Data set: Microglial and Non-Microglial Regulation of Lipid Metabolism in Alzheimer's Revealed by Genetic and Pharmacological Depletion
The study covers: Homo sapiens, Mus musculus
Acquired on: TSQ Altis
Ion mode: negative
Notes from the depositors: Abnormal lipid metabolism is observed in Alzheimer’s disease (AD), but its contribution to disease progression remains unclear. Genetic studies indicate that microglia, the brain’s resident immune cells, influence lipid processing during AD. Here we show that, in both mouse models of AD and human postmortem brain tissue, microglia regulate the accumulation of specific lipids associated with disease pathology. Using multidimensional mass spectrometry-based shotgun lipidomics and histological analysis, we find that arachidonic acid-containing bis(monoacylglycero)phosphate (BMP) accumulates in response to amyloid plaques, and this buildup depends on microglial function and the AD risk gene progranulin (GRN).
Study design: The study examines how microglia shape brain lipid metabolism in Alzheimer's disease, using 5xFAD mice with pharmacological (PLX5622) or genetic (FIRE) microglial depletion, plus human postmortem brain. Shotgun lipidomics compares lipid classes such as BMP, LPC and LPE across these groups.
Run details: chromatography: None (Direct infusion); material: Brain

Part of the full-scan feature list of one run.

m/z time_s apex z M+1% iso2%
670.3 12 1.2e4 - - -
685.5 13 4.4e4 - - -
912.7 13 3.2e4 - - -
612.1 13 1.2e4 - - -
621.2 13 1.2e4 - - -
669.7 13 1.0e4 - - -
616.8 13 9.3e3 - - -
622.2 13 9.1e3 - - -
666.6 13 6.3e3 - - -
625.7 13 6.2e3 - - -
953.1 14 3.8e4 - - -
647.1 14 1.4e4 - - -
783.2 14 1.2e4 - - -
672.3 14 1.8e4 - - -
612.9 14 1.2e4 - - -
976.7 15 3.5e4 - - -
695.9 15 1.7e4 - - -
650.0 15 1.3e4 - - -
606.2 15 9.9e3 - - -
697.5 15 8.5e3 - - -
635.3 15 7.0e3 - - -
629.5 16 1.7e4 - - -
740.8 16 1.6e4 - - -
692.3 16 1.4e4 - - -
674.7 16 1.4e4 - - -
665.4 16 1.0e4 - - -
943.6 17 2.8e4 - - -
641.2 17 1.6e4 - - -
624.0 17 5.7e3 - - -
698.4 18 5.1e4 - - -
699.3 18 3.8e4 - - -
737.3 18 3.7e4 - - -
690.4 18 3.3e4 1 34 -
912.0 18 3.0e4 - - -
677.7 18 1.9e4 - - -
666.2 18 1.2e4 - - -
634.2 18 1.2e4 1 56 -
617.4 18 1.0e4 - - -
757.4 18 2.6e4 - - -
632.4 18 1.3e4 - - -
645.0 18 1.2e4 - - -
610.4 18 1.1e4 - - -
653.6 18 9.7e3 - - -
626.8 18 6.3e3 - - -
826.8 19 2.0e4 - - -
989.2 19 2.0e4 - - -
987.5 19 1.9e4 - - -
646.2 19 1.1e4 - - -
669.2 19 1.1e4 - - -
642.3 19 1.0e4 - - -
611.5 19 9.5e3 - - -
652.7 19 4.9e3 - - -
732.5 20 2.2e4 1 48 -
667.3 20 1.4e4 - - -
707.5 20 1.3e4 - - -
676.2 20 1.2e4 1 69 -
914.6 21 3.5e4 - - -
826.0 21 2.3e4 - - -
911.1 21 1.9e4 - - -
673.3 21 1.6e4 - - -
612.6 21 1.2e4 - - -
616.2 21 1.1e4 - - -
781.5 22 5.0e4 - - -
749.7 22 4.5e4 - - -
994.0 22 2.3e4 - - -
629.4 22 1.2e4 - - -
605.6 22 1.2e4 - - -
672.8 22 1.1e4 - - -
636.5 22 1.1e4 - - -
656.1 22 7.0e3 - - -
681.6 22 1.4e4 - - -
697.3 22 1.4e4 - - -
698.6 23 1.9e4 - - -
704.0 23 1.8e4 - - -
696.4 23 1.8e4 - - -
655.5 23 1.4e4 - - -
640.1 23 1.3e4 - - -
649.0 23 1.2e4 - - -
632.4 23 1.2e4 - - -
617.4 23 9.1e3 - - -
737.0 24 3.3e4 - - -
628.2 24 1.8e4 - - -
670.9 24 1.4e4 - - -
712.9 25 2.4e4 - - -
993.5 25 2.1e4 - - -
663.7 25 1.4e4 - - -
627.2 25 1.3e4 - - -
668.2 25 1.2e4 - - -
635.5 25 9.3e3 - - -
621.1 26 3.4e4 - - -
984.0 26 2.4e4 - - -
683.5 26 2.3e4 - - -
626.3 26 2.0e4 - - -
802.7 26 2.0e4 - - -
614.4 26 1.7e4 - - -
607.4 26 1.6e4 - - -
638.1 26 1.1e4 - - -
633.2 26 6.3e3 - - -
757.1 26 2.2e4 - - -
694.9 26 2.0e4 - - -
617.1 26 2.0e4 - - -
650.4 26 1.7e4 - - -
666.6 26 1.3e4 - - -
646.7 26 1.0e4 - - -
647.3 26 9.5e3 - - -
654.3 27 7.6e4 - - -
652.2 27 5.0e4 1 32 -
625.0 27 4.3e4 1 24 -
629.2 27 4.2e4 1 53 -
651.2 27 3.8e4 - - -
628.4 27 3.7e4 - - -
675.4 27 3.5e4 - - -
606.1 27 3.4e4 - - -
689.4 27 3.0e4 - - -
624.3 27 3.0e4 1 36 -
632.9 27 2.9e4 1 27 -
605.4 27 2.9e4 - - -
649.4 27 2.4e4 - - -
661.0 27 2.1e4 - - -
736.0 27 2.1e4 - - -
662.2 27 1.8e4 - - -
656.6 27 1.8e4 - - -
644.2 27 1.6e4 - - -
635.1 27 1.3e4 - - -
618.4 27 1.3e4 - - -
828.0 28 3.2e4 - - -
731.5 28 3.2e4 - - -
603.7 28 2.7e4 - - -
674.7 28 2.0e4 - - -
611.3 28 1.1e4 - - -
639.5 28 7.4e3 - - -
996.6 29 1.9e4 - - -
623.3 29 1.1e4 - - -
637.6 29 9.7e3 - - -
850.8 30 6.3e4 - - -
857.7 30 4.4e4 - - -
998.5 30 2.4e4 - - -
943.6 30 1.8e4 - - -
676.8 30 1.3e4 - - -
661.4 30 1.1e4 - - -
612.0 30 1.1e4 - - -
636.6 31 2.0e4 - - -
648.0 31 1.1e4 - - -
993.3 32 2.1e4 - - -
940.1 33 3.3e4 - - -
626.9 33 2.5e4 - - -
871.7 33 2.5e4 - - -
891.8 34 6.6e4 - - -
705.4 34 1.2e4 - - -
654.9 34 2.3e4 - - -
918.0 35 2.9e4 - - -
927.1 36 5.7e4 - - -
911.4 36 4.9e4 - - -
931.6 36 3.8e4 - - -
987.6 36 3.1e4 - - -
760.8 37 8.3e4 1 61 -
718.1 37 7.0e4 - - -
705.8 37 6.5e4 - - -
928.3 37 6.1e4 - - -
669.3 37 4.6e4 - - -
913.5 37 4.6e4 - - -
994.4 37 3.5e4 - - -
972.0 37 2.6e4 - - -
699.7 37 2.3e4 - - -
658.5 38 1.2e5 - - -
689.8 38 5.7e4 - - -
696.5 38 5.4e4 1 39 -
604.9 38 5.2e4 1 41 -
662.4 38 5.1e4 - - -
612.1 38 5.1e4 - - -
648.5 38 4.4e4 - - -
645.9 38 4.3e4 - - -
624.2 38 4.2e4 - - -
622.2 38 4.1e4 - - -
695.6 38 3.6e4 - - -
650.7 38 3.1e4 - - -
668.5 38 3.1e4 - - -
664.1 38 3.0e4 - - -
987.0 38 5.9e4 - - -
641.2 38 4.9e4 - - -
666.3 38 3.8e4 - - -
615.0 38 3.7e4 - - -
623.0 38 3.4e4 - - -
732.0 39 7.8e4 - - -
800.2 39 7.2e4 - - -
673.7 39 6.8e4 - - -
677.2 39 5.8e4 - - -
706.4 39 5.7e4 - - -
690.6 39 5.1e4 - - -
655.6 39 5.0e4 - - -
626.5 39 4.2e4 - - -
651.6 39 4.0e4 - - -
621.8 39 3.8e4 - - -
993.6 39 3.8e4 - - -
946.0 39 3.3e4 - - -
979.7 39 3.1e4 - - -
970.9 39 2.9e4 - - -
999.3 39 2.6e4 - - -
966.0 39 2.4e4 - - -
951.0 39 2.1e4 - - -
